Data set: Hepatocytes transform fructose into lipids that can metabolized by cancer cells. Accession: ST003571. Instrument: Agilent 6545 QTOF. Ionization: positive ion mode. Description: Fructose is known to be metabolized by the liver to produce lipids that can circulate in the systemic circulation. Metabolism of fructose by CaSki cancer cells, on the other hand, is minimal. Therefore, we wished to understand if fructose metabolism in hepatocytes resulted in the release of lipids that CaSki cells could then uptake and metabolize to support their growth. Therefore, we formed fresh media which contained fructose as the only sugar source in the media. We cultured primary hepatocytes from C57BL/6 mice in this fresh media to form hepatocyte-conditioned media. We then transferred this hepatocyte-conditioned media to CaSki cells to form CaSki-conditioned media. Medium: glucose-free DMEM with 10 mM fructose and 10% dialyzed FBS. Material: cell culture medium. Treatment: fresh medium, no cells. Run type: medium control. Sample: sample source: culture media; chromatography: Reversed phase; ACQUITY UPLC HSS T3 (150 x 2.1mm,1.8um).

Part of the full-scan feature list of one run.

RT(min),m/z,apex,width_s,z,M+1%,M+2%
1.09,748.8,1.3e3,37,-,-,-
1.27,384.8,2.6e3,3,-,-,-
1.27,485.4,2.6e3,3,1,34,-
1.27,385.3,1.2e3,4,-,-,-
1.27,768.5,7.5e2,2,-,-,-
1.28,1149.3,4.4e3,4,1,37,15
1.28,1171.3,1.8e3,5,1,45,19
1.29,990.4,5.6e3,3,1,36,12
1.29,973.3,4.4e3,4,1,38,15
1.29,995.3,2.1e3,4,-,-,-
1.31,258.1,8.4e3,4,1,10,-
1.31,150.1,1.7e3,6,-,-,-
1.32,202.2,2.9e3,1,-,-,-
1.32,402.1,2.2e3,4,1,19,-
1.32,185.1,1.5e3,2,-,-,-
1.32,151.1,1.0e3,2,-,-,-
1.32,996.3,7.0e2,5,1,44,-
1.32,176.1,3.1e3,3,-,-,-
1.32,220.9,1.7e3,2,-,-,-
1.32,196.1,1.4e3,2,-,-,-
1.32,242.9,9.9e2,2,-,-,-
1.32,171.1,9.2e2,2,-,-,-
1.32,174.1,7.4e2,4,-,-,-
1.33,175.1,5.7e3,4,-,-,-
1.33,169.1,3.1e3,3,-,-,-
1.33,154.1,2.8e3,4,-,-,-
1.33,152.1,2.7e3,2,-,-,-
1.33,165.1,2.0e3,3,-,-,-
1.33,182.1,1.6e3,3,-,-,-
1.33,169.1,1.2e3,4,-,-,-
1.33,210.1,1.2e3,3,-,-,-
1.33,213.1,8.9e2,4,-,-,-
1.33,156.1,7.3e2,9,-,-,-
1.34,202.2,4.6e3,3,1,14,10
1.34,180.1,3.5e3,2,1,19,25
1.34,167.1,1.9e3,5,-,-,-
1.34,151.1,1.9e3,4,-,-,-
1.34,174.1,1.7e3,4,-,-,-
1.34,393.2,1.3e3,2,-,-,-
1.34,349.2,1.1e3,2,-,-,-
1.34,160.1,1.1e3,3,-,-,-
1.34,199.1,1.0e3,4,-,-,-
1.34,174.1,9.2e2,3,-,-,-
1.34,195.1,8.6e2,4,-,-,-
1.34,317.2,7.3e2,6,-,-,-
1.35,166.1,1.2e4,5,1,12,8
1.35,192.2,3.5e3,2,1,13,-
1.35,153.1,2.7e3,5,-,-,-
1.35,194.1,2.4e3,4,-,-,-
1.35,191.1,2.3e3,3,-,-,-
1.35,169.1,2.2e3,4,-,-,-
1.35,176.1,2.0e3,2,-,-,-
1.35,283.2,1.7e3,2,-,-,-
1.35,171.1,1.2e3,3,-,-,-
1.35,193.1,1.0e3,5,-,-,-
1.35,164.1,1.0e3,4,-,-,-
1.35,163.1,9.6e2,4,-,-,-
1.35,208.1,9.6e2,4,-,-,-
1.35,212.1,7.8e2,4,-,-,-
1.35,170.1,7.3e2,6,-,-,-
1.36,154.1,2.6e3,4,-,-,-
1.36,179.1,1.7e3,5,-,-,-
1.36,327.2,1.6e3,2,-,-,-
1.36,165.1,1.5e3,4,-,-,-
1.36,183.1,1.3e3,5,-,-,-
1.36,188.1,1.3e3,8,-,-,-
1.36,181.1,1.1e3,6,-,-,-
1.36,197.2,1.0e3,6,-,-,-
1.36,242.1,8.5e2,3,-,-,-
1.36,183.1,8.5e2,4,-,-,-
1.36,267.1,8.5e2,5,-,-,-
1.36,223.1,7.7e2,7,-,-,-
1.36,210.1,7.5e2,4,-,-,-
1.37,275.1,3.3e3,3,1,15,11
1.37,319.1,1.8e3,5,-,-,-
1.37,185.1,1.7e3,4,-,-,-
1.37,152.1,1.6e3,5,-,-,-
1.37,217.0,1.4e3,5,1,20,-
1.37,153.1,1.4e3,6,-,-,-
1.37,155.1,1.1e3,5,-,-,-
1.37,371.2,9.7e2,3,-,-,-
1.37,210.2,8.4e2,4,-,-,-
1.37,206.1,8.1e2,3,-,-,-
1.37,159.1,7.5e2,5,-,-,-
1.37,204.1,7.0e2,5,-,-,-
1.37,203.1,1.2e4,5,1,4,5
1.37,180.1,3.4e3,4,-,-,-
1.37,231.1,2.8e3,5,1,15,-
1.37,344.2,2.0e3,3,-,-,-
1.37,363.1,1.2e3,4,-,-,-
1.37,608.4,1.1e3,7,1,37,-
1.37,210.0,1.1e3,2,-,-,-
1.37,195.2,1.0e3,6,-,-,-
1.37,160.1,9.0e2,2,-,-,-
1.37,162.1,8.8e2,4,-,-,-
1.38,191.0,6.1e3,4,-,-,-
1.38,280.1,2.9e3,2,-,-,-
1.38,219.1,2.0e3,2,-,-,-
1.38,253.1,1.8e3,3,-,-,-
1.38,197.1,1.5e3,4,-,-,-
1.38,214.1,1.2e3,3,-,-,-
1.38,297.1,1.2e3,3,-,-,-
1.38,181.2,1.0e3,6,-,-,-
1.38,165.1,1.0e3,5,-,-,-
1.38,613.3,8.0e2,4,-,-,-
1.39,520.3,2.2e3,7,1,28,-
1.39,525.3,1.6e3,5,1,28,-
1.39,564.4,1.5e3,7,1,36,-
1.39,569.3,1.1e3,4,-,-,-
1.39,415.2,7.1e2,5,-,-,-
1.40,162.1,5.8e3,4,1,10,9
1.40,393.2,5.4e3,3,1,21,8
1.40,476.3,2.6e3,8,-,-,-
1.40,164.0,2.5e3,3,-,-,-
1.40,194.0,2.0e3,4,-,-,-
1.40,155.2,1.3e3,7,-,-,-
1.41,437.2,4.3e3,5,1,26,-
1.41,432.3,3.7e3,5,1,28,-
1.41,481.3,2.9e3,5,1,20,-
1.41,226.0,1.8e3,3,-,-,-
1.41,219.1,1.7e3,5,1,24,-
1.41,371.2,1.5e3,2,1,26,-
1.41,298.0,1.1e3,3,-,-,-
1.41,249.1,1.1e3,4,-,-,-
1.42,176.1,2.0e4,4,1,7,-
1.42,349.2,9.2e3,4,1,16,6
1.42,227.0,2.9e3,4,-,-,-
1.42,200.0,1.7e3,4,-,-,-
1.42,183.1,1.2e3,3,-,-,-
1.42,235.2,1.1e3,5,-,-,-
1.42,383.1,9.6e2,3,-,-,-
1.42,220.1,9.1e2,4,-,-,-
1.42,319.1,8.8e2,3,-,-,-
1.42,379.2,7.5e2,5,-,-,-
1.42,210.1,7.0e3,4,1,11,-
1.42,167.1,3.4e3,8,1,17,-
1.42,312.0,3.3e3,3,-,-,-
1.42,397.1,1.2e3,3,-,-,-
1.42,335.2,1.1e3,5,-,-,-
1.42,363.2,7.1e2,2,-,-,-
1.43,305.2,1.5e4,4,1,12,2
1.43,274.1,1.7e3,6,-,-,-
1.43,384.8,1.3e3,3,-,-,-
1.43,453.2,1.2e3,3,-,-,-
1.43,230.1,1.0e3,6,-,-,-
1.43,415.3,1.0e3,4,-,-,-
1.43,431.1,7.8e2,3,-,-,-
1.44,261.1,1.8e4,3,1,10,17
1.44,316.2,9.5e3,3,1,14,-
1.44,344.2,5.4e3,3,1,18,21
1.44,327.2,4.9e3,5,1,18,19
1.44,388.3,4.9e3,7,1,17,-
1.44,291.1,1.0e3,6,-,-,-
1.44,216.1,9.4e2,2,-,-,-
1.44,477.3,8.2e2,7,-,-,-
1.45,217.1,1.9e4,3,1,8,2
1.45,283.2,7.5e3,3,1,14,8
1.45,239.1,6.2e3,3,1,12,-
1.45,365.2,2.9e3,3,1,16,-
1.45,300.2,2.2e3,4,1,15,-
1.45,409.2,1.6e3,4,-,-,-
1.45,190.1,1.2e3,4,-,-,-
1.45,177.1,1.2e3,3,-,-,-
1.45,245.1,9.1e2,3,-,-,-
1.45,236.2,8.2e2,5,-,-,-
1.45,247.1,7.8e2,3,-,-,-
1.46,152.1,3.9e4,3,1,7,-
1.46,170.1,2.1e4,3,1,9,-
1.46,277.1,3.1e3,3,1,10,-
1.46,173.1,3.0e3,3,-,-,-
1.46,321.1,2.6e3,3,1,23,-
1.46,195.1,2.3e3,3,-,-,-
1.47,249.1,1.3e3,3,-,-,-
1.47,233.1,7.6e2,5,-,-,-
1.47,207.1,1.1e3,8,-,-,-
1.53,215.1,1.2e3,3,-,-,-
1.53,236.2,1.2e3,6,-,-,-
1.53,192.2,1.1e3,3,-,-,-
1.54,599.4,7.2e3,3,1,31,6
1.55,153.1,1.4e3,5,-,-,-
1.55,513.4,9.8e2,4,-,-,-
1.55,155.1,7.0e2,7,-,-,-
1.56,441.8,2.7e3,4,1,25,-
1.56,882.6,1.8e3,4,1,42,-
1.56,442.3,1.6e3,5,-,-,-
1.57,526.4,4.2e3,4,1,25,-
1.57,526.9,2.4e3,4,-,-,-
1.57,351.2,8.6e2,5,-,-,-
1.57,156.1,3.8e3,6,1,9,-
1.58,405.1,4.9e3,4,1,19,12
1.58,165.1,1.4e3,5,-,-,-
1.58,242.9,8.3e2,21,-,-,-
1.59,166.1,4.3e3,6,-,-,-
1.59,389.1,2.1e3,5,1,20,-
1.59,206.2,2.0e3,7,-,-,-
1.59,192.2,1.9e3,5,-,-,-
1.59,264.2,7.9e2,4,-,-,-
1.59,287.1,7.2e2,5,-,-,-
1.60,430.2,2.0e3,8,1,29,-
1.60,238.1,7.7e2,5,-,-,-
1.61,215.1,1.2e3,4,-,-,-
1.61,468.3,7.3e2,7,-,-,-
1.61,257.2,7.3e2,3,-,-,-
1.62,454.2,1.3e3,6,-,-,-
1.62,220.0,1.1e3,5,-,-,-
1.62,167.2,1.1e3,8,-,-,-
1.62,203.1,1.0e3,5,-,-,-
1.62,309.1,7.9e2,4,-,-,-
1.62,367.1,9.1e4,5,1,15,4
1.62,335.1,1.2e4,5,1,18,6
1.62,160.0,7.6e3,5,1,7,5
1.62,217.1,1.9e3,6,1,21,-
1.62,208.1,1.3e3,5,-,-,-
1.62,234.1,7.1e2,6,-,-,-
1.64,202.0,9.0e2,5,-,-,-
1.65,273.2,1.7e3,8,-,-,-
1.65,440.9,8.4e2,14,-,-,-
1.66,181.2,1.0e3,6,-,-,-
1.67,296.2,9.1e2,6,-,-,-
1.68,195.2,8.2e2,6,-,-,-
1.69,192.1,1.9e4,7,1,12,-
1.69,278.2,2.0e3,8,1,26,-
1.69,220.1,7.2e2,4,-,-,-
1.70,748.8,9.1e2,7,-,-,-
1.71,331.2,2.4e3,6,1,18,-
1.72,309.2,2.3e3,6,1,19,-
1.73,748.8,9.7e2,3,-,-,-
1.74,266.2,1.1e3,5,-,-,-
1.75,226.2,2.7e3,6,1,19,-
1.76,198.2,7.9e2,9,-,-,-
1.76,225.2,7.3e2,7,-,-,-
1.76,184.2,1.4e3,2,-,-,-
1.79,748.8,9.2e2,2,-,-,-
1.80,384.3,2.5e3,6,1,25,-
1.80,367.3,2.2e3,6,-,-,-
1.80,278.2,2.1e3,7,1,19,-
1.80,389.3,1.6e3,6,1,22,-
1.80,583.4,1.5e3,8,-,-,-
1.81,171.1,1.5e3,5,-,-,-
1.81,583.9,1.1e3,7,-,-,-
1.81,226.2,8.7e2,2,-,-,-
1.82,195.2,7.0e2,4,-,-,-
1.89,248.2,1.4e3,7,-,-,-
1.89,228.2,1.2e3,7,-,-,-
1.90,200.2,3.9e3,4,1,17,-
1.91,211.2,8.1e2,6,-,-,-
1.91,351.2,7.0e2,6,-,-,-
1.91,368.3,7.6e2,12,-,-,-
1.92,442.3,3.1e3,7,1,24,-
1.92,489.3,3.1e3,2,-,-,-
1.92,446.2,1.0e3,2,-,-,-
1.93,518.3,8.3e2,8,-,-,-
1.94,411.2,7.7e2,8,-,-,-
1.95,490.3,8.9e2,8,-,-,-
1.96,425.1,1.4e4,7,1,23,9
1.96,249.1,3.6e3,6,1,20,-
1.97,387.2,7.9e5,4,1,22,3
1.97,404.2,1.3e5,6,1,19,3
1.97,474.3,1.0e5,8,1,23,4
1.97,267.1,8.3e4,6,1,13,2
1.97,431.2,2.7e4,8,1,23,4
1.97,488.3,1.5e4,8,1,30,-
1.97,281.1,1.3e4,6,1,21,-
1.97,790.4,1.2e4,5,1,47,12
1.97,369.2,9.5e3,7,1,24,5
1.97,263.1,1.9e3,7,1,21,-
1.97,503.3,1.8e3,5,1,26,-
1.97,265.1,1.5e3,7,-,-,-
1.97,811.3,1.2e3,6,1,65,-
1.97,158.2,1.0e3,5,-,-,-
1.97,946.8,9.4e2,323,-,-,-
1.98,409.2,1.8e4,7,1,21,-
1.98,460.3,4.7e3,5,-,-,-
1.98,795.3,2.1e3,6,1,49,17
1.98,203.1,7.3e2,7,-,-,-
1.99,159.1,7.6e2,7,-,-,-
2.00,446.3,1.4e3,5,-,-,-
2.02,177.0,9.3e3,302,-,-,-
2.02,461.3,1.4e3,10,-,-,-
2.04,426.3,1.5e3,7,-,-,-
2.04,748.8,1.3e3,31,-,-,-
2.04,245.2,7.4e2,5,-,-,-
2.07,500.4,2.2e3,7,1,31,-
2.07,876.5,7.0e2,10,-,-,-
2.11,832.5,7.9e2,9,1,54,-
2.12,274.3,1.3e3,7,-,-,-
2.14,528.9,9.4e2,21,-,-,-
2.14,788.5,8.2e2,11,1,50,-
2.17,744.5,8.8e2,9,1,48,-
2.20,285.3,7.2e2,5,-,-,-
2.21,700.4,8.6e2,9,-,-,-
2.23,172.2,1.2e4,5,1,14,-
2.24,244.3,2.0e3,7,-,-,-
2.25,656.4,9.7e2,9,1,40,-
2.25,502.3,8.8e2,8,-,-,-
2.25,558.4,1.4e3,8,1,36,-
2.25,484.3,9.7e2,6,-,-,-
2.26,415.2,8.4e2,8,-,-,-
2.28,343.3,5.4e3,6,-,-,-
2.29,240.2,3.7e3,6,1,17,-
2.31,344.3,1.3e3,6,-,-,-
2.34,301.3,8.9e2,6,-,-,-
2.38,1122.7,8.3e2,224,-,-,-
2.39,226.3,3.6e3,7,1,17,-
2.39,409.2,8.6e2,8,-,-,-
2.44,488.3,1.4e3,8,-,-,-
2.44,267.1,1.1e3,8,-,-,-
2.44,542.4,7.0e2,9,-,-,-
2.44,475.3,7.3e2,7,-,-,-
2.45,320.3,3.9e3,8,1,25,-
2.46,387.2,3.6e3,7,1,21,-
2.47,474.3,2.5e3,7,-,-,-
2.47,237.1,1.5e3,8,-,-,-
2.47,455.4,9.8e2,8,1,37,-
2.49,616.5,9.1e2,12,-,-,-
2.58,473.4,3.2e3,9,1,31,-
2.58,726.8,1.3e3,185,-,-,-
2.59,186.2,1.4e3,6,-,-,-
2.59,334.3,8.7e2,7,-,-,-
2.59,487.4,5.6e3,10,1,33,8
2.61,304.3,4.1e3,9,1,24,-
2.61,474.4,9.9e2,4,-,-,-
2.64,231.2,1.6e3,6,-,-,-
2.69,288.3,1.3e3,3,-,-,-
2.70,230.2,9.9e2,7,-,-,-
2.74,288.3,1.8e3,5,1,31,-
2.75,219.2,2.0e3,2,-,-,-
2.77,456.3,7.5e2,8,-,-,-
2.79,280.2,5.8e3,7,1,22,-
2.79,219.2,5.5e3,5,1,18,-
2.79,369.2,9.7e2,7,-,-,-
2.83,327.1,1.5e3,7,-,-,-
2.86,924.8,1.1e3,189,-,-,-
2.91,748.8,1.4e3,39,-,-,-
2.95,352.9,3.5e3,221,-,-,-
2.96,159.0,3.9e3,234,-,-,-
2.97,515.4,5.6e3,17,-,-,-
2.98,550.9,2.0e3,184,-,-,-
2.98,587.4,7.3e2,11,-,-,-
3.01,572.9,1.8e3,401,-,-,-
3.02,199.0,4.8e3,470,-,-,-
3.02,256.3,2.9e3,8,1,23,-
3.02,543.3,7.9e2,14,-,-,-
3.02,502.4,2.6e3,15,-,-,-
3.03,565.4,7.6e2,14,-,-,-
3.06,501.4,9.2e3,15,-,-,-
3.06,487.4,5.2e3,13,1,33,-
3.06,516.4,1.9e3,15,-,-,-
3.07,503.4,9.2e2,13,-,-,-
3.09,264.2,7.7e2,5,-,-,-
3.10,245.2,1.3e3,6,-,-,-
3.11,521.3,8.7e2,12,-,-,-
3.12,748.8,1.3e3,22,-,-,-
3.13,268.3,9.4e2,7,-,-,-
3.14,521.8,7.1e2,5,-,-,-
3.15,499.3,8.0e2,13,-,-,-
3.16,371.3,2.5e3,6,-,-,-
3.17,477.3,7.5e2,13,-,-,-
3.17,980.6,7.3e2,11,-,-,-
3.22,331.2,7.6e2,7,-,-,-
3.23,936.6,9.7e2,10,1,69,-
3.27,892.5,1.2e3,12,-,-,-
3.29,893.5,8.1e2,10,-,-,-
3.30,848.5,1.5e3,11,-,-,-
3.36,286.3,1.4e3,10,1,27,-
3.36,804.5,1.4e3,11,1,54,21
3.40,284.3,8.3e2,7,-,-,-
3.43,760.5,1.4e3,11,1,50,-
3.49,716.4,1.3e3,12,-,-,-
3.56,672.4,9.9e2,10,-,-,-
3.56,704.5,8.8e2,9,-,-,-
3.57,374.9,2.2e3,249,-,-,-
3.61,660.5,9.4e2,10,-,-,-
3.62,748.8,1.3e3,46,-,-,-
3.63,529.4,3.6e3,18,-,-,-
3.63,628.4,7.2e2,11,-,-,-
3.64,515.4,7.8e3,7,1,30,9
3.64,501.4,4.6e3,17,1,38,12
3.65,314.3,1.7e3,10,-,-,-
3.66,286.3,7.3e2,13,-,-,-
3.66,530.4,1.1e3,20,-,-,-
3.66,616.5,1.1e3,11,1,46,-
3.69,268.3,1.4e3,11,-,-,-
3.70,1100.8,8.6e2,159,-,-,-
3.73,572.4,1.3e3,9,1,38,-
3.78,332.3,3.7e3,9,1,25,-
3.79,528.4,1.9e3,9,-,-,-
3.90,484.4,2.8e3,8,-,-,-
3.96,440.4,2.8e3,8,1,25,-
4.01,520.3,7.2e2,7,-,-,-
4.04,379.3,8.2e2,7,-,-,-
4.04,396.3,2.6e3,7,1,22,-
4.08,371.2,9.4e2,8,-,-,-
4.14,352.3,1.1e3,7,-,-,-
4.15,335.3,1.3e3,9,-,-,-
4.15,543.5,7.1e2,11,-,-,-
4.20,291.3,8.5e2,8,-,-,-
4.27,898.6,7.8e2,11,-,-,-
4.28,232.2,2.9e3,5,-,-,-
4.29,854.6,1.4e3,11,1,65,-
